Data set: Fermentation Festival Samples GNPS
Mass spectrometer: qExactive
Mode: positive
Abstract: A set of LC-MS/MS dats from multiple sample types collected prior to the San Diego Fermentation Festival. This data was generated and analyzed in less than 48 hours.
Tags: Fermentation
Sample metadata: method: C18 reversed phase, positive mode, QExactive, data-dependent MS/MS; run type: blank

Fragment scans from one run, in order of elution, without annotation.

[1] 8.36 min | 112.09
(112.0872 999)
(104.9519 8)
(100.9571 17)

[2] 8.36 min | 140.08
(140.0815 253)
(123.0917 30)
(123.0552 12)
(122.0713 189)
(116.9720 999)

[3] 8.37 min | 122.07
(122.0713 999)
(105.0451 14)
(103.9555 10)

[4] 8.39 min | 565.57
(327.3355 102)
(310.3097 984)
(309.3254 225)
(299.3048 114)
(282.2785 999)
(281.2946 232)

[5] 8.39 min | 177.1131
(162.1026 63)
(138.1023 86)
(137.0820 999)
(136.0869 95)
(123.0910 21)
(120.0558 29)
(111.0921 20)
(110.0714 40)

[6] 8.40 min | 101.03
(101.1149 24)
(101.1077 170)
(101.0791 187)
(101.0712 999)
(101.0348 284)

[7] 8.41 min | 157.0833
(157.0835 803)
(143.0648 21)
(140.1178 36)
(139.1116 24)
(139.0681 24)
(133.9744 191)
(115.9642 999)
(115.0863 23)
(114.1024 24)

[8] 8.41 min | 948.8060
(769.6683 637)
(601.4825 585)
(325.0770 176)
(267.0891 184)
(254.9983 228)
(254.9622 188)
(229.0008 999)
(214.9852 218)
(213.0059 405)
(197.0114 150)

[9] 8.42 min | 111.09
(111.0918 999)
(106.0149 6)
(102.9567 8)

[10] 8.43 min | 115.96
(116.1434 999)
(116.1071 591)
(116.0821 51)
(116.0705 174)
(115.9641 138)

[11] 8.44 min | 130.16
(130.1589 999)
(113.9638 780)
(113.0719 27)
(112.0881 15)

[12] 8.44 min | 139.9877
(139.9877 29)
(126.9677 13)
(123.0919 49)
(123.0552 33)
(122.0714 348)
(116.9720 999)
(111.0916 11)

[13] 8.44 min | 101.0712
(101.1076 212)
(101.0792 145)
(101.0713 999)
(101.0349 332)

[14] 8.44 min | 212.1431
(212.1431 999)
(197.1313 41)
(181.1008 265)
(171.0991 30)
(120.0809 227)

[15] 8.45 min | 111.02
(102.9567 999)

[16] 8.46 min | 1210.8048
(684.3398 41)
(683.3354 51)
(260.1720 324)
(259.1687 999)
(219.1744 51)
(216.2180 38)
(213.8825 38)
(203.1068 152)
(179.9004 40)

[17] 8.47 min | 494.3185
(426.7996 42)
(408.7888 38)
(381.7993 42)
(365.1669 999)
(336.8022 143)
(325.8083 44)
(318.7919 117)
(309.1044 903)
(273.1604 26)
(253.0422 344)

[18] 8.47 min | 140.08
(140.0816 497)
(126.9672 14)
(123.0919 66)
(123.0553 34)
(122.0713 339)
(116.9720 999)
(111.0920 12)

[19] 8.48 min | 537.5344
(300.0611 20)
(299.3051 135)
(299.0610 13)
(282.2786 999)
(281.2946 226)
(167.0547 12)

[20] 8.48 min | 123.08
(123.1168 123)
(123.0918 999)
(123.0796 720)
(123.0668 102)

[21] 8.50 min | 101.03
(101.1076 254)
(101.0792 180)
(101.0713 999)
(101.0348 360)

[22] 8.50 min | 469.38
(469.3789 999)
(373.7080 49)
(287.1740 863)
(170.1615 52)
(104.9714 235)

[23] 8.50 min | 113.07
(113.0712 999)
(106.1470 39)

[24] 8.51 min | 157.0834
(157.0837 999)
(154.8644 24)
(140.1177 24)
(139.1115 40)
(133.9743 160)
(115.9642 762)
(111.0913 27)

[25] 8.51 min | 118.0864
(118.0864 999)
(101.0601 10)
(100.1125 154)

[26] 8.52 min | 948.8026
(769.6738 593)
(601.4867 490)
(325.0763 181)
(281.1058 192)
(254.9630 199)
(247.0118 201)
(240.9835 187)
(229.0011 999)
(214.9855 277)
(213.0058 341)

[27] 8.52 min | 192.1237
(192.1240 999)
(175.0974 221)
(151.0978 415)
(150.1023 233)
(149.0820 183)
(134.0712 143)
(112.0869 161)
(111.0795 95)
(110.0715 398)
(109.0763 199)

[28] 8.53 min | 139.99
(139.9877 44)
(123.0917 60)
(123.0553 38)
(122.0713 353)
(116.9720 999)
(111.0917 12)

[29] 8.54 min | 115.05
(115.1232 178)
(115.0950 999)
(115.0870 280)
(115.0504 371)

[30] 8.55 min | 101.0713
(101.1077 294)
(101.0793 173)
(101.0713 999)
(101.0349 354)
